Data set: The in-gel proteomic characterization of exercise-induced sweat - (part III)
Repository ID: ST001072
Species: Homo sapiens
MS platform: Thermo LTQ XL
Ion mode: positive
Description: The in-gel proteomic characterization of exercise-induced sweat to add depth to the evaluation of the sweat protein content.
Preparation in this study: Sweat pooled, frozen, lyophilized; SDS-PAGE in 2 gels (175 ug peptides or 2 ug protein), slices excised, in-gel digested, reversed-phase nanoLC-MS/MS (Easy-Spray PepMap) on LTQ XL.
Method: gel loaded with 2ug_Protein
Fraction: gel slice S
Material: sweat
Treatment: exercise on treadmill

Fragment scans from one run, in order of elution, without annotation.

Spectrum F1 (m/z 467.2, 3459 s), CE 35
Peak | m/z | intensidad
1 | 355.2 | 100
2 | 311.1 | 39
3 | 449.1 | 21
4 | 199.0 | 13
5 | 242.9 | 10
6 | 450.0 | 8
7 | 448.4 | 8
8 | 431.0 | 6
9 | 447.1 | 6
10 | 373.0 | 4
11 | 426.2 | 4
12 | 467.0 | 3
13 | 423.4 | 3
14 | 422.3 | 3

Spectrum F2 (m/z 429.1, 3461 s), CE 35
Peak | m/z | intensidad
1 | 341.1 | 100
2 | 358.5 | 10
3 | 411.1 | 7
4 | 318.9 | 5
5 | 410.3 | 4
6 | 371.2 | 3
7 | 209.0 | 2
8 | 357.6 | 2

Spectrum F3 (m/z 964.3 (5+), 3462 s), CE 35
Peak | m/z | intensidad
1 | 938.3 | 100
2 | 935.0 | 52
3 | 939.0 | 30
4 | 1168.4 | 19
5 | 931.7 | 18
6 | 1147.9 | 18
7 | 1097.4 | 17
8 | 931.1 | 17
9 | 921.5 | 14
10 | 1055.0 | 13
11 | 936.9 | 12
12 | 895.5 | 11
13 | 987.2 | 11
14 | 943.7 | 10

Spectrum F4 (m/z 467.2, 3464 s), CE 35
Peak | m/z | intensidad
1 | 355.1 | 100
2 | 449.1 | 61
3 | 311.2 | 39
4 | 352.9 | 18
5 | 448.4 | 17
6 | 242.9 | 16
7 | 450.1 | 13
8 | 423.4 | 13
9 | 199.0 | 11
10 | 447.3 | 8
11 | 426.2 | 8
12 | 373.0 | 7
13 | 408.1 | 7
14 | 458.4 | 6

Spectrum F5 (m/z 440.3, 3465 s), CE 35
Peak | m/z | intensidad
1 | 422.2 | 100
2 | 421.4 | 28
3 | 423.1 | 27
4 | 381.4 | 11
5 | 399.1 | 10
6 | 355.2 | 10
7 | 396.6 | 10
8 | 413.3 | 9
9 | 310.4 | 9
10 | 325.6 | 8
11 | 405.4 | 8
12 | 368.1 | 8
13 | 309.3 | 7
14 | 394.1 | 7

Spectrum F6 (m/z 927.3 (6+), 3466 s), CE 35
Peak | m/z | intensidad
1 | 1201.6 | 100
2 | 1138.4 | 79
3 | 858.8 | 61
4 | 911.2 | 54
5 | 1179.5 | 53
6 | 909.4 | 49
7 | 957.6 | 49
8 | 964.2 | 48
9 | 882.1 | 47
10 | 1157.8 | 44
11 | 968.6 | 44
12 | 780.0 | 43
13 | 896.8 | 43
14 | 1196.9 | 41

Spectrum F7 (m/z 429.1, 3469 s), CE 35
Peak | m/z | intensidad
1 | 341.2 | 100
2 | 358.6 | 12
3 | 411.3 | 7
4 | 318.9 | 6
5 | 410.4 | 6
6 | 208.9 | 2

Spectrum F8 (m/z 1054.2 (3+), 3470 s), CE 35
Peak | m/z | intensidad
1 | 1363.1 | 100
2 | 1173.1 | 77
3 | 1222.6 | 66
4 | 1443.0 | 18
5 | 587.3 | 17
6 | 962.4 | 17
7 | 1364.0 | 14
8 | 1222.0 | 12
9 | 1036.3 | 12
10 | 819.2 | 11
11 | 1092.4 | 10
12 | 1129.6 | 9
13 | 1018.4 | 9
14 | 1223.9 | 8

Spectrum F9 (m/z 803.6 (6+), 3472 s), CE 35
Peak | m/z | intensidad
1 | 782.3 | 100
2 | 918.5 | 63
3 | 779.2 | 57
4 | 915.0 | 37
5 | 938.4 | 35
6 | 901.1 | 31
7 | 776.5 | 30
8 | 777.6 | 30
9 | 765.6 | 28
10 | 774.5 | 27
11 | 785.6 | 27
12 | 762.5 | 20
13 | 767.4 | 13
14 | 897.6 | 12

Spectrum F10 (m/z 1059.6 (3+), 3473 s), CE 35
Peak | m/z | intensidad
1 | 1040.9 | 100
2 | 1041.7 | 51
3 | 1229.3 | 51
4 | 1363.0 | 50
5 | 1294.4 | 45
6 | 1222.8 | 36
7 | 1027.1 | 36
8 | 1396.2 | 28
9 | 964.4 | 26
10 | 1285.6 | 26
11 | 1173.5 | 26
12 | 979.0 | 25
13 | 913.6 | 24
14 | 1016.1 | 23

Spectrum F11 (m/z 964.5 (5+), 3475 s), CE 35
Peak | m/z | intensidad
1 | 938.5 | 100
2 | 934.8 | 17
3 | 901.1 | 16
4 | 931.3 | 15
5 | 932.6 | 14
6 | 1126.3 | 13
7 | 1040.6 | 12
8 | 946.2 | 11
9 | 855.0 | 8
10 | 1055.9 | 7
11 | 1073.4 | 7
12 | 841.9 | 7
13 | 865.9 | 6
14 | 1101.0 | 6

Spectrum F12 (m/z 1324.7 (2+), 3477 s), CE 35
Peak | m/z | intensidad
1 | 1389.7 | 100
2 | 1832.0 | 98
3 | 980.6 | 85
4 | 1616.0 | 74
5 | 1928.9 | 72
6 | 1668.8 | 69
7 | 720.5 | 62
8 | 1127.7 | 57
9 | 1503.0 | 50
10 | 1930.1 | 45
11 | 799.4 | 36
12 | 817.6 | 36
13 | 1521.8 | 35
14 | 504.5 | 33

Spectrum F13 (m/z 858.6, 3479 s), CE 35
Peak | m/z | intensidad
1 | 840.5 | 100
2 | 452.2 | 35
3 | 470.3 | 29
4 | 589.5 | 20
5 | 583.4 | 20
6 | 839.6 | 15
7 | 838.8 | 12
8 | 845.4 | 12
9 | 630.5 | 11
10 | 258.4 | 11
11 | 434.5 | 10
12 | 785.2 | 9
13 | 841.6 | 9
14 | 773.2 | 9

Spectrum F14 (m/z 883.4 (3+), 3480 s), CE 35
Peak | m/z | intensidad
1 | 865.3 | 100
2 | 866.3 | 74
3 | 504.4 | 74
4 | 1106.6 | 59
5 | 720.4 | 51
6 | 863.4 | 47
7 | 718.5 | 36
8 | 966.1 | 34
9 | 834.4 | 32
10 | 964.9 | 32
11 | 822.0 | 31
12 | 633.5 | 31
13 | 1064.2 | 30
14 | 700.5 | 28

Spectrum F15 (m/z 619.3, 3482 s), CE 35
Peak | m/z | intensidad
1 | 457.5 | 100
2 | 601.3 | 94
3 | 600.4 | 44
4 | 456.8 | 21
5 | 602.4 | 15
6 | 591.5 | 12
7 | 493.3 | 11
8 | 583.4 | 10
9 | 533.6 | 9
10 | 558.9 | 8
11 | 582.4 | 8
12 | 574.9 | 7
13 | 575.8 | 7
14 | 610.2 | 7

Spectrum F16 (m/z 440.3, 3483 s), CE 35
Peak | m/z | intensidad
1 | 422.2 | 100
2 | 421.2 | 63
3 | 423.0 | 44
4 | 395.2 | 21
5 | 412.4 | 18
6 | 411.3 | 15
7 | 267.2 | 11
8 | 310.4 | 10
9 | 384.3 | 10
10 | 381.3 | 9
11 | 383.4 | 9
12 | 268.2 | 9
13 | 199.0 | 9
14 | 396.3 | 8

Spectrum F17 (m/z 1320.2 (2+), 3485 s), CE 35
Peak | m/z | intensidad
1 | 1831.8 | 100
2 | 1931.0 | 74
3 | 1302.4 | 47
4 | 1919.5 | 45
5 | 720.4 | 45
6 | 1296.1 | 34
7 | 1127.9 | 34
8 | 1920.2 | 27
9 | 1513.0 | 27
10 | 980.7 | 25
11 | 1291.9 | 21
12 | 1271.5 | 21
13 | 1251.1 | 19
14 | 1901.9 | 19

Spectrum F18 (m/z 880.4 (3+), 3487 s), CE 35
Peak | m/z | intensidad
1 | 862.6 | 100
2 | 863.4 | 94
3 | 862.0 | 51
4 | 836.1 | 29
5 | 837.0 | 25
6 | 752.8 | 23
7 | 820.4 | 22
8 | 842.4 | 22
9 | 812.7 | 21
10 | 1029.8 | 18
11 | 835.0 | 18
12 | 669.7 | 17
13 | 845.1 | 17
14 | 806.3 | 14

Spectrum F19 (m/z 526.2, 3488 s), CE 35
Peak | m/z | intensidad
1 | 340.3 | 100
2 | 341.4 | 18
3 | 507.2 | 11
4 | 508.3 | 10
5 | 355.3 | 9
6 | 356.3 | 4
7 | 407.3 | 3
8 | 221.1 | 3
9 | 354.3 | 2
10 | 497.4 | 2

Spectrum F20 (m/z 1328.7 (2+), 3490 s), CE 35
Peak | m/z | intensidad
1 | 1310.3 | 100
2 | 1312.1 | 88
3 | 1052.2 | 76
4 | 1205.1 | 71
5 | 1246.7 | 54
6 | 1313.3 | 48
7 | 842.7 | 45
8 | 1302.4 | 44
9 | 1284.8 | 44
10 | 1064.0 | 42
11 | 1412.5 | 41
12 | 1452.1 | 41
13 | 817.9 | 38
14 | 1457.2 | 37

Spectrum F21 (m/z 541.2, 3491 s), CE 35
Peak | m/z | intensidad
1 | 356.3 | 100
2 | 354.2 | 33
3 | 526.3 | 25
4 | 372.4 | 12
5 | 523.3 | 11
6 | 370.4 | 10
7 | 355.3 | 9
8 | 522.3 | 8
9 | 407.4 | 3
10 | 368.4 | 2
11 | 369.5 | 2

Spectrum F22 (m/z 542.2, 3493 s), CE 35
Peak | m/z | intensidad
1 | 356.3 | 100
2 | 357.3 | 24
3 | 526.3 | 19
4 | 355.5 | 12
5 | 524.3 | 10
6 | 523.3 | 10
7 | 370.3 | 9
8 | 372.4 | 8
9 | 527.4 | 6
10 | 354.4 | 4
11 | 497.5 | 3
12 | 371.4 | 3
13 | 525.3 | 3
14 | 498.4 | 2

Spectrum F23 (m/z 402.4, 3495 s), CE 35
Peak | m/z | intensidad
1 | 384.3 | 100
2 | 383.4 | 77
3 | 386.0 | 65
4 | 387.0 | 64
5 | 385.1 | 54
6 | 283.3 | 46
7 | 367.3 | 16
8 | 373.8 | 15
9 | 366.3 | 15
10 | 358.3 | 14
11 | 356.4 | 14
12 | 375.3 | 12
13 | 355.4 | 11
14 | 361.1 | 11

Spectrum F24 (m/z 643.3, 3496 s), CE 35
Peak | m/z | intensidad
1 | 625.1 | 100
2 | 624.1 | 53
3 | 580.1 | 29
4 | 525.2 | 22
5 | 581.2 | 12
6 | 557.3 | 12
7 | 539.3 | 12
8 | 385.2 | 10
9 | 607.3 | 10
10 | 281.3 | 9
11 | 452.8 | 8
12 | 367.3 | 8
13 | 471.3 | 8
14 | 524.4 | 7

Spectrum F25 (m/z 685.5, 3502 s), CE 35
Peak | m/z | intensidad
1 | 667.4 | 100
2 | 666.7 | 54
3 | 441.2 | 52
4 | 467.3 | 41
5 | 668.5 | 19
6 | 649.0 | 18
7 | 641.4 | 15
8 | 613.5 | 13
9 | 611.5 | 13
10 | 443.4 | 10
11 | 639.5 | 10
12 | 657.4 | 10
13 | 650.1 | 8
14 | 638.7 | 8

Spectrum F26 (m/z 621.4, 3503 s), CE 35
Peak | m/z | intensidad
1 | 603.4 | 100
2 | 602.6 | 65
3 | 563.5 | 30
4 | 244.4 | 28
5 | 575.3 | 27
6 | 601.2 | 25
7 | 577.1 | 19
8 | 604.5 | 18
9 | 593.3 | 18
10 | 503.1 | 15
11 | 545.7 | 15
12 | 585.3 | 13
13 | 565.2 | 12
14 | 435.3 | 10

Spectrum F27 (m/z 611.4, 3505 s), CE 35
Peak | m/z | intensidad
1 | 592.7 | 100
2 | 593.5 | 98
3 | 575.4 | 29
4 | 591.2 | 26
5 | 549.5 | 18
6 | 565.7 | 15
7 | 594.4 | 14
8 | 539.7 | 13
9 | 555.2 | 12
10 | 554.2 | 12
11 | 564.6 | 11
12 | 574.4 | 11
13 | 573.4 | 10
14 | 582.4 | 10

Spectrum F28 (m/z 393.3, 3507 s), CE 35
Peak | m/z | intensidad
1 | 376.3 | 100

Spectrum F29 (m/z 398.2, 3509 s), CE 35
Peak | m/z | intensidad
1 | 379.2 | 100
2 | 380.2 | 67
3 | 341.2 | 40
4 | 383.2 | 34
5 | 382.4 | 33
6 | 342.1 | 22
7 | 315.2 | 21
8 | 370.3 | 19
9 | 313.2 | 18
10 | 340.4 | 17
11 | 369.3 | 14
12 | 352.6 | 14
13 | 171.1 | 12
14 | 227.1 | 12

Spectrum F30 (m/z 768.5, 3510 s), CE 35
Peak | m/z | intensidad
1 | 750.4 | 100
2 | 749.6 | 34
3 | 722.5 | 20
4 | 751.3 | 19
5 | 709.1 | 14
6 | 731.4 | 13
7 | 295.0 | 11
8 | 723.2 | 10
9 | 682.1 | 8
10 | 695.8 | 8
11 | 724.6 | 8
12 | 417.4 | 7
13 | 679.6 | 7
14 | 487.5 | 7

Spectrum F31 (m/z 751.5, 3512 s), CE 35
Peak | m/z | intensidad
1 | 376.4 | 100
2 | 733.1 | 79
3 | 715.4 | 15
4 | 731.0 | 14
5 | 723.3 | 10
6 | 734.2 | 10
7 | 705.5 | 10
8 | 713.1 | 9
9 | 635.5 | 9
10 | 706.8 | 8
11 | 695.5 | 8
12 | 707.6 | 8
13 | 691.5 | 7
14 | 716.2 | 7

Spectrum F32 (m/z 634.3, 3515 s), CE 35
Peak | m/z | intensidad
1 | 448.4 | 100
2 | 449.5 | 25
3 | 615.4 | 8
4 | 464.4 | 8
5 | 616.4 | 7
6 | 606.4 | 5
7 | 462.4 | 4
8 | 605.5 | 3
9 | 613.6 | 3
10 | 597.3 | 2

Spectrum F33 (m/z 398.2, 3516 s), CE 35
Peak | m/z | intensidad
1 | 379.2 | 100
2 | 380.3 | 99
3 | 227.2 | 66
4 | 245.1 | 49
5 | 383.2 | 36
6 | 171.1 | 35
7 | 382.2 | 23
8 | 369.1 | 17
9 | 381.3 | 16
10 | 363.2 | 16
11 | 341.6 | 15
12 | 353.2 | 14
13 | 370.4 | 12
14 | 305.3 | 12

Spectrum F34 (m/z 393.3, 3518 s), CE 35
Peak | m/z | intensidad
1 | 376.3 | 100
2 | 375.4 | 14
3 | 374.4 | 6
4 | 365.2 | 2

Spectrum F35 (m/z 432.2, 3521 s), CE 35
Peak | m/z | intensidad
1 | 415.2 | 100
2 | 414.5 | 13
3 | 413.3 | 4

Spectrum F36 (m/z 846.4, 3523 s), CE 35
Peak | m/z | intensidad
1 | 828.3 | 100
2 | 810.9 | 88
3 | 829.3 | 75
4 | 838.8 | 61
5 | 732.7 | 60
6 | 827.2 | 59
7 | 706.3 | 45
8 | 801.2 | 45
9 | 604.4 | 40
10 | 818.0 | 40
11 | 782.8 | 39
12 | 722.9 | 35
13 | 803.3 | 34
14 | 800.1 | 32

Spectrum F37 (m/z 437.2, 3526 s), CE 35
Peak | m/z | intensidad
1 | 419.2 | 100
2 | 303.1 | 72
3 | 418.3 | 68
4 | 409.2 | 40
5 | 400.9 | 31
6 | 420.3 | 26
7 | 417.3 | 18
8 | 343.3 | 14
9 | 390.3 | 14
10 | 317.0 | 12
11 | 380.5 | 12
12 | 391.1 | 12
13 | 393.5 | 12
14 | 407.2 | 10

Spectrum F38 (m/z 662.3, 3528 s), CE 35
Peak | m/z | intensidad
1 | 476.4 | 100
2 | 477.4 | 25
3 | 492.4 | 7
4 | 618.4 | 4
5 | 490.4 | 3
6 | 491.5 | 2
7 | 462.3 | 2
8 | 634.4 | 2

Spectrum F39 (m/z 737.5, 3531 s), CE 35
Peak | m/z | intensidad
1 | 545.4 | 100
2 | 603.6 | 97
3 | 679.6 | 89
4 | 661.6 | 77
5 | 331.2 | 56
6 | 487.5 | 52
7 | 429.3 | 44
8 | 680.7 | 37
9 | 561.5 | 37
10 | 563.5 | 34
11 | 619.6 | 32
12 | 709.5 | 30
13 | 387.3 | 28
14 | 678.6 | 27

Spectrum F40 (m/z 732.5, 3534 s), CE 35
Peak | m/z | intensidad
1 | 714.3 | 100
2 | 715.3 | 64
3 | 293.4 | 19
4 | 290.8 | 19
5 | 686.5 | 18
6 | 632.4 | 17
7 | 610.2 | 17
8 | 558.9 | 13
9 | 232.7 | 12
10 | 559.8 | 12
11 | 256.4 | 11
12 | 689.2 | 11
13 | 578.3 | 10
14 | 571.4 | 8

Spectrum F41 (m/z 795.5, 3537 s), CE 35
Peak | m/z | intensidad
1 | 719.6 | 100
2 | 661.5 | 95
3 | 603.5 | 64
4 | 737.6 | 61
5 | 545.5 | 59
6 | 795.7 | 57
7 | 447.4 | 36
8 | 561.3 | 31
9 | 662.4 | 30
10 | 331.2 | 29
11 | 389.3 | 27
12 | 619.5 | 26
13 | 546.6 | 25
14 | 679.6 | 24

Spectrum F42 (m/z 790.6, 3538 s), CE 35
Peak | m/z | intensidad
1 | 773.2 | 100
2 | 348.9 | 9
3 | 406.7 | 9
4 | 291.1 | 5
5 | 523.1 | 4
6 | 290.3 | 4
7 | 465.4 | 4
8 | 774.0 | 4
9 | 581.1 | 4
10 | 744.7 | 3
11 | 755.4 | 3

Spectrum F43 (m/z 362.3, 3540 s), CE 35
Peak | m/z | intensidad
1 | 345.2 | 100
2 | 327.3 | 96
3 | 344.3 | 71
4 | 334.3 | 16
5 | 306.1 | 8
6 | 188.2 | 7
7 | 262.3 | 7
8 | 316.2 | 6
9 | 342.3 | 6
10 | 347.2 | 6
11 | 318.1 | 5
12 | 221.6 | 4
13 | 348.2 | 4
14 | 308.9 | 3

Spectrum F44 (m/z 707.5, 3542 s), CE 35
Peak | m/z | intensidad
1 | 661.6 | 100
2 | 662.7 | 22
3 | 660.7 | 12
4 | 603.6 | 10
5 | 689.2 | 5
6 | 667.3 | 5
7 | 545.6 | 4
8 | 604.8 | 3
9 | 561.8 | 3
10 | 602.2 | 3
11 | 619.5 | 3
12 | 620.9 | 3
13 | 429.5 | 2
14 | 547.4 | 2

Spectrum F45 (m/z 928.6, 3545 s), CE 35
Peak | m/z | intensidad
1 | 911.6 | 100
2 | 910.9 | 44
3 | 867.5 | 22
4 | 892.7 | 17
5 | 353.2 | 12
6 | 441.1 | 9
7 | 387.0 | 8
8 | 616.9 | 8
9 | 408.8 | 8
10 | 691.6 | 7
11 | 277.2 | 7
12 | 689.8 | 7
13 | 869.9 | 6
14 | 518.3 | 5

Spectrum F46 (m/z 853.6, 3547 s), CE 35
Peak | m/z | intensidad
1 | 853.6 | 100
2 | 777.7 | 78
3 | 661.6 | 72
4 | 719.6 | 57
5 | 603.5 | 50
6 | 795.7 | 46
7 | 447.4 | 37
8 | 619.6 | 37
9 | 563.6 | 28
10 | 796.8 | 27
11 | 503.4 | 27
12 | 778.8 | 26
13 | 679.7 | 26
14 | 545.5 | 25

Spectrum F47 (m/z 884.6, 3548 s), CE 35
Peak | m/z | intensidad
1 | 343.4 | 100
2 | 397.5 | 95
3 | 633.9 | 88
4 | 867.3 | 83
5 | 866.1 | 83
6 | 755.3 | 63
7 | 426.8 | 53
8 | 711.7 | 38
9 | 305.1 | 32
10 | 823.5 | 31
11 | 529.6 | 29
12 | 506.6 | 25
13 | 629.0 | 19

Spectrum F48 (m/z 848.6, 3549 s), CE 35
Peak | m/z | intensidad
1 | 831.3 | 100
2 | 348.3 | 50
3 | 290.8 | 30
4 | 406.6 | 28
5 | 557.6 | 25
6 | 612.5 | 21
7 | 465.3 | 20
8 | 349.3 | 16
9 | 360.7 | 15
10 | 805.7 | 13
11 | 603.5 | 13
12 | 804.5 | 12
13 | 662.3 | 11
14 | 464.0 | 9

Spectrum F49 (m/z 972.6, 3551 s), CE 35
Peak | m/z | intensidad
1 | 290.4 | 100
2 | 700.3 | 89
3 | 795.8 | 87

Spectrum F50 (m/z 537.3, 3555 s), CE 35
Peak | m/z | intensidad
1 | 425.3 | 100
2 | 287.3 | 26
3 | 271.4 | 18
4 | 465.5 | 18
5 | 199.1 | 17
6 | 243.2 | 10
7 | 303.2 | 9
8 | 519.9 | 8
9 | 215.1 | 7
10 | 426.5 | 6
11 | 227.3 | 6
12 | 244.2 | 5
13 | 466.5 | 5
14 | 422.2 | 4

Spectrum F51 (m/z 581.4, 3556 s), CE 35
Peak | m/z | intensidad
1 | 469.4 | 100
2 | 509.3 | 48
3 | 271.3 | 33
4 | 331.2 | 30
5 | 375.3 | 28
6 | 243.2 | 25
7 | 347.3 | 19
8 | 259.2 | 15
9 | 287.5 | 13
10 | 198.9 | 12
11 | 376.5 | 12
12 | 470.4 | 11
13 | 315.2 | 9
14 | 229.7 | 8

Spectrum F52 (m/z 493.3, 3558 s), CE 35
Peak | m/z | intensidad
1 | 381.2 | 100
2 | 243.0 | 14
3 | 382.2 | 14
4 | 421.2 | 14
5 | 170.9 | 10
6 | 474.7 | 9
7 | 199.0 | 8
8 | 287.2 | 8
9 | 154.9 | 7
10 | 259.2 | 7
11 | 244.3 | 6
12 | 473.1 | 6
13 | 182.9 | 6
14 | 184.2 | 5

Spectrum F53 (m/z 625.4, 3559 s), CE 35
Peak | m/z | intensidad
1 | 375.3 | 100
2 | 513.4 | 73
3 | 553.5 | 70
4 | 227.1 | 27
5 | 287.1 | 25
6 | 257.2 | 22
7 | 243.2 | 21
8 | 419.5 | 16
9 | 271.2 | 16
10 | 607.4 | 15
11 | 331.4 | 12
12 | 391.1 | 9
13 | 337.0 | 9
14 | 347.3 | 9

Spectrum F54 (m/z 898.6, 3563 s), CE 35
Peak | m/z | intensidad
1 | 881.4 | 100
2 | 837.5 | 9
3 | 397.3 | 8
4 | 573.0 | 8
5 | 650.6 | 7
6 | 844.9 | 6
7 | 467.4 | 6
8 | 485.1 | 6
9 | 311.3 | 6
10 | 449.1 | 6
11 | 335.2 | 5
12 | 848.5 | 5
13 | 403.1 | 5
14 | 343.0 | 5

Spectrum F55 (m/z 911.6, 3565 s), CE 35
Peak | m/z | intensidad
1 | 911.7 | 100
2 | 719.7 | 65
3 | 738.0 | 62
4 | 835.7 | 53
5 | 677.7 | 50
6 | 621.6 | 36
7 | 562.7 | 35
8 | 777.8 | 28
9 | 853.9 | 27
10 | 777.0 | 27
11 | 893.6 | 22
12 | 503.7 | 21
13 | 836.8 | 19
14 | 488.4 | 17

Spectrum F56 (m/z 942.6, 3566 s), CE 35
Peak | m/z | intensidad
1 | 773.8 | 100
2 | 926.1 | 66
3 | 376.6 | 64
4 | 915.0 | 61
5 | 883.8 | 59
6 | 897.9 | 59
7 | 854.8 | 44
8 | 896.0 | 42

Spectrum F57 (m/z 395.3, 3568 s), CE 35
Peak | m/z | intensidad
1 | 339.2 | 100
2 | 377.5 | 85
3 | 360.3 | 80
4 | 353.3 | 64
5 | 269.3 | 33
6 | 273.0 | 28
7 | 303.3 | 27
8 | 201.9 | 26
9 | 212.3 | 21
10 | 279.0 | 17
11 | 198.1 | 16
12 | 309.1 | 15
13 | 321.0 | 12
14 | 349.4 | 12

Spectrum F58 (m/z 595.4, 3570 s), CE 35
Peak | m/z | intensidad
1 | 509.4 | 100
2 | 469.4 | 40
3 | 510.4 | 21
4 | 331.2 | 20
5 | 470.3 | 11
6 | 375.3 | 9
7 | 243.3 | 8
8 | 315.2 | 7
9 | 347.3 | 7
10 | 271.0 | 6
11 | 287.2 | 5
12 | 303.2 | 5
13 | 199.0 | 5
14 | 227.1 | 4

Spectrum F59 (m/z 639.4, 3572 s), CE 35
Peak | m/z | intensidad
1 | 553.4 | 100
2 | 513.3 | 50
3 | 375.3 | 23
4 | 287.3 | 16
5 | 567.6 | 14
6 | 419.3 | 11
7 | 554.5 | 11
8 | 271.2 | 11
9 | 391.3 | 8
10 | 514.5 | 6
11 | 243.2 | 6
12 | 259.1 | 6
13 | 331.3 | 6
14 | 215.2 | 4

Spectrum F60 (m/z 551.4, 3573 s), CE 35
Peak | m/z | intensidad
1 | 465.3 | 100
2 | 425.2 | 80
3 | 287.2 | 37
4 | 466.3 | 19
5 | 303.2 | 14
6 | 199.2 | 11
7 | 331.3 | 10
8 | 271.2 | 10
9 | 426.4 | 8
10 | 243.1 | 7
11 | 479.3 | 6
12 | 213.3 | 6
13 | 288.4 | 4
14 | 215.2 | 4

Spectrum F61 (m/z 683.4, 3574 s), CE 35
Peak | m/z | intensidad
1 | 597.4 | 100
2 | 419.3 | 34
3 | 598.5 | 29
4 | 557.5 | 23
5 | 463.4 | 19
6 | 331.4 | 15
7 | 287.2 | 13
8 | 435.3 | 11
9 | 271.2 | 8
10 | 611.5 | 7
11 | 391.1 | 7
12 | 558.7 | 5
13 | 243.2 | 5
14 | 347.5 | 5

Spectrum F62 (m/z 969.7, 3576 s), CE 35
Peak | m/z | intensidad
1 | 969.9 | 100
2 | 911.7 | 52
3 | 679.4 | 40
4 | 737.0 | 35
5 | 835.8 | 33
6 | 777.6 | 32
7 | 853.8 | 28
8 | 603.7 | 28
9 | 545.4 | 21
10 | 719.7 | 19
11 | 677.5 | 19
12 | 793.8 | 19
13 | 720.7 | 18
14 | 662.5 | 18

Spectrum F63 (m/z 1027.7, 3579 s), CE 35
Peak | m/z | intensidad
1 | 1027.9 | 100
2 | 719.6 | 31
3 | 951.8 | 29
4 | 835.8 | 29
5 | 777.7 | 25
6 | 893.7 | 23
7 | 447.3 | 22
8 | 969.7 | 19
9 | 836.9 | 19
10 | 795.8 | 18
11 | 735.7 | 17
12 | 894.9 | 16
13 | 619.4 | 16
14 | 621.6 | 15

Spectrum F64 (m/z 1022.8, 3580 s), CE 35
Peak | m/z | intensidad
1 | 1005.3 | 100
2 | 465.0 | 54
3 | 483.5 | 37
4 | 960.5 | 23
5 | 880.9 | 21
6 | 976.7 | 8
7 | 542.3 | 8
8 | 522.2 | 7
9 | 349.3 | 5

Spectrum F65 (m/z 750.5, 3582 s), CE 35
Peak | m/z | intensidad
1 | 703.6 | 100
2 | 707.7 | 61
3 | 705.2 | 56
4 | 311.4 | 38
5 | 706.9 | 29
6 | 587.4 | 28
7 | 637.8 | 24
8 | 487.4 | 23
9 | 291.0 | 21
10 | 403.1 | 20
11 | 309.2 | 19
12 | 560.6 | 16
13 | 512.9 | 15
14 | 661.8 | 14

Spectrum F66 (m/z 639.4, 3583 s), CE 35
Peak | m/z | intensidad
1 | 553.4 | 100
2 | 287.3 | 27
3 | 375.3 | 24
4 | 513.4 | 19
5 | 554.4 | 16
6 | 419.3 | 13
7 | 391.3 | 11
8 | 539.3 | 8
9 | 331.2 | 8
10 | 273.3 | 7
11 | 567.5 | 6
12 | 271.4 | 5
13 | 393.5 | 5
14 | 333.3 | 5

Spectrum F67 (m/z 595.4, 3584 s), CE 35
Peak | m/z | intensidad
1 | 509.5 | 100
2 | 469.4 | 62
3 | 523.7 | 28
4 | 331.2 | 26
5 | 271.2 | 25
6 | 470.3 | 23
7 | 549.2 | 16
8 | 375.1 | 15
9 | 347.2 | 10
10 | 334.5 | 7
11 | 257.6 | 7
12 | 227.3 | 7
13 | 550.4 | 6
14 | 552.1 | 6

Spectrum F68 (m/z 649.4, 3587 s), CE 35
Peak | m/z | intensidad
1 | 603.4 | 100
2 | 587.6 | 32
3 | 631.6 | 27
4 | 558.1 | 20
5 | 604.4 | 14
6 | 497.5 | 13
7 | 503.2 | 13
8 | 272.1 | 13
9 | 561.6 | 13
10 | 329.2 | 13
11 | 499.2 | 12
12 | 480.0 | 12
13 | 459.2 | 12
14 | 543.9 | 12

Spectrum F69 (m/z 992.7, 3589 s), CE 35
Peak | m/z | intensidad
1 | 907.2 | 100
2 | 856.6 | 63
3 | 992.9 | 38
4 | 522.9 | 34
5 | 945.8 | 28
6 | 507.6 | 25
7 | 376.3 | 12

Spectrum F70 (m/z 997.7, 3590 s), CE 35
Peak | m/z | intensidad
1 | 951.8 | 100
2 | 950.7 | 25
3 | 952.8 | 20
4 | 893.4 | 6
5 | 953.8 | 3
6 | 853.9 | 3
7 | 894.1 | 3
8 | 895.1 | 3
9 | 505.3 | 2

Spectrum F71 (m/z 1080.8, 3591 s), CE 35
Peak | m/z | intensidad
1 | 581.4 | 100
2 | 407.3 | 79
3 | 1063.6 | 72
4 | 523.2 | 57
5 | 773.0 | 51
6 | 795.4 | 43
7 | 1032.9 | 43
8 | 639.7 | 42
9 | 849.9 | 39
10 | 791.8 | 28
11 | 596.4 | 17

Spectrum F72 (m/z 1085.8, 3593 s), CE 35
Peak | m/z | intensidad
1 | 1086.1 | 100
2 | 893.8 | 21
3 | 619.5 | 20
4 | 835.7 | 19
5 | 445.2 | 16
6 | 951.9 | 15
7 | 777.7 | 15
8 | 969.9 | 15
9 | 796.7 | 12
10 | 622.5 | 10
11 | 621.7 | 10
12 | 737.3 | 10
13 | 719.6 | 10
14 | 679.7 | 10

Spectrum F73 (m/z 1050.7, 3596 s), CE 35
Peak | m/z | intensidad
1 | 1033.6 | 100
2 | 1013.7 | 93
3 | 475.3 | 40
4 | 549.7 | 34
5 | 965.2 | 33
6 | 465.0 | 14

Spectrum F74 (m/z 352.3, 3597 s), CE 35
Peak | m/z | intensidad
1 | 311.2 | 100
2 | 329.0 | 35
3 | 328.3 | 12
4 | 127.1 | 3

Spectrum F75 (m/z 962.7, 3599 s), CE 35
Peak | m/z | intensidad
1 | 944.5 | 100
2 | 827.0 | 22
3 | 861.7 | 20
4 | 788.8 | 17
5 | 741.3 | 15
6 | 926.3 | 12
7 | 589.4 | 12
8 | 786.6 | 11
9 | 605.3 | 10
10 | 918.6 | 8
11 | 746.3 | 5

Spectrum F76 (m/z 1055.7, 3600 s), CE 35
Peak | m/z | intensidad
1 | 1009.9 | 100
2 | 1009.0 | 48
3 | 1011.0 | 29
4 | 951.7 | 12
5 | 967.8 | 5
6 | 893.7 | 4
7 | 953.0 | 4

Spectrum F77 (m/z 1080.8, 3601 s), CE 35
Peak | m/z | intensidad
1 | 732.3 | 100
2 | 464.6 | 91
3 | 915.8 | 78
4 | 943.7 | 66
5 | 311.1 | 61
6 | 1052.3 | 50
7 | 1063.8 | 50
8 | 1053.4 | 43
9 | 772.7 | 43
10 | 709.7 | 41
11 | 1044.8 | 40
12 | 1061.8 | 30
13 | 1016.6 | 28
14 | 1043.8 | 17

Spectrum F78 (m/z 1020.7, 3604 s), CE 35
Peak | m/z | intensidad
1 | 318.9 | 100
2 | 985.2 | 77
3 | 984.5 | 76
4 | 944.9 | 42
5 | 1002.7 | 42
6 | 711.4 | 36
7 | 933.6 | 35
8 | 911.5 | 34
9 | 884.7 | 31
10 | 890.5 | 28
11 | 359.3 | 27
12 | 646.2 | 24
13 | 901.7 | 24
14 | 949.4 | 22

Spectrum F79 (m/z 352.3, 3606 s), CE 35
Peak | m/z | intensidad
1 | 311.2 | 100
2 | 329.1 | 46
3 | 127.1 | 6
4 | 328.3 | 5
5 | 310.0 | 2

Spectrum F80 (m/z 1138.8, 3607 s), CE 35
Peak | m/z | intensidad
1 | 467.4 | 100
2 | 415.2 | 92
3 | 1109.3 | 86
4 | 1120.4 | 78
5 | 1103.1 | 67
6 | 1092.2 | 39
7 | 813.2 | 38
8 | 1118.3 | 34
9 | 373.0 | 31
10 | 465.0 | 23
11 | 565.0 | 21
12 | 986.9 | 21
13 | 348.0 | 21
14 | 1001.4 | 20

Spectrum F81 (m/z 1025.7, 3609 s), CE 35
Peak | m/z | intensidad
1 | 979.8 | 100
2 | 980.8 | 17
3 | 921.7 | 6
4 | 863.7 | 3
5 | 933.6 | 3
6 | 934.8 | 2

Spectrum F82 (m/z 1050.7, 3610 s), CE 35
Peak | m/z | intensidad
1 | 1031.7 | 100
2 | 1001.7 | 88
3 | 996.9 | 71
4 | 618.0 | 49
5 | 839.1 | 38
6 | 1032.5 | 36
7 | 723.5 | 30
8 | 803.9 | 27
9 | 724.7 | 27
10 | 1022.1 | 27
11 | 769.7 | 27
12 | 1030.3 | 24
13 | 988.3 | 23
14 | 917.9 | 22

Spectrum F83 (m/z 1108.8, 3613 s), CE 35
Peak | m/z | intensidad
1 | 1090.9 | 100
2 | 1091.7 | 73
3 | 931.6 | 73
4 | 809.7 | 71
5 | 615.1 | 69
6 | 1040.6 | 61
7 | 1089.5 | 57
8 | 634.6 | 39
9 | 852.5 | 39
10 | 1054.7 | 38
11 | 754.5 | 37
12 | 725.2 | 35
13 | 856.7 | 35
14 | 1063.8 | 35

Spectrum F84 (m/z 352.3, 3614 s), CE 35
Peak | m/z | intensidad
1 | 311.4 | 100
2 | 329.1 | 55
3 | 310.7 | 18
4 | 328.2 | 7
5 | 127.0 | 5
6 | 282.1 | 4
7 | 334.2 | 3

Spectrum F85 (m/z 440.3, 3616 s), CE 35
Peak | m/z | intensidad
1 | 422.8 | 100
2 | 199.1 | 23
3 | 421.6 | 18
4 | 310.2 | 17
5 | 310.9 | 12
6 | 371.3 | 5
7 | 420.7 | 3
8 | 339.5 | 3
9 | 372.3 | 2
10 | 180.9 | 2
11 | 379.0 | 2
12 | 397.2 | 2

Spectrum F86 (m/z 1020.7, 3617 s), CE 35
Peak | m/z | intensidad
1 | 1002.1 | 100
2 | 983.7 | 48
3 | 488.1 | 40
4 | 979.6 | 32
5 | 1002.9 | 31
6 | 419.6 | 28
7 | 1003.7 | 25
8 | 590.8 | 22
9 | 901.7 | 21
10 | 639.4 | 20
11 | 667.7 | 20
12 | 975.5 | 20
13 | 944.8 | 19
14 | 449.5 | 19

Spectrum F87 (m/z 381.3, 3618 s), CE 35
Peak | m/z | intensidad
1 | 363.3 | 100
2 | 365.3 | 22
3 | 297.3 | 21
4 | 352.1 | 18
5 | 345.2 | 15
6 | 242.1 | 14
7 | 255.1 | 13
8 | 362.4 | 13
9 | 337.1 | 12
10 | 364.4 | 12
11 | 366.3 | 11
12 | 335.3 | 11
13 | 361.2 | 9
14 | 325.2 | 8

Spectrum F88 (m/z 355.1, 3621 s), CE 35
Peak | m/z | intensidad
1 | 267.0 | 100
2 | 284.9 | 14
3 | 339.1 | 4
4 | 337.3 | 3

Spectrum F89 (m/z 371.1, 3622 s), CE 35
Peak | m/z | intensidad
1 | 355.1 | 100

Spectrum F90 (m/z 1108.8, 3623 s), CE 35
Peak | m/z | intensidad
1 | 1090.7 | 100
2 | 920.2 | 96
3 | 1073.4 | 44
4 | 747.5 | 43
5 | 786.9 | 43
6 | 1091.8 | 39
7 | 1048.3 | 29
8 | 785.6 | 23
9 | 1089.2 | 23
10 | 637.6 | 20
11 | 904.1 | 18
12 | 857.5 | 17
13 | 876.4 | 17
14 | 729.0 | 17

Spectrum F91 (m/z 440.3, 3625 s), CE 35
Peak | m/z | intensidad
1 | 422.7 | 100
2 | 310.5 | 25
3 | 198.8 | 23
4 | 421.4 | 15
5 | 399.3 | 7
6 | 381.1 | 4
7 | 380.1 | 4
8 | 395.3 | 3
9 | 410.6 | 3
10 | 177.2 | 2
11 | 425.8 | 2
12 | 308.4 | 2
13 | 398.3 | 2
14 | 394.5 | 2
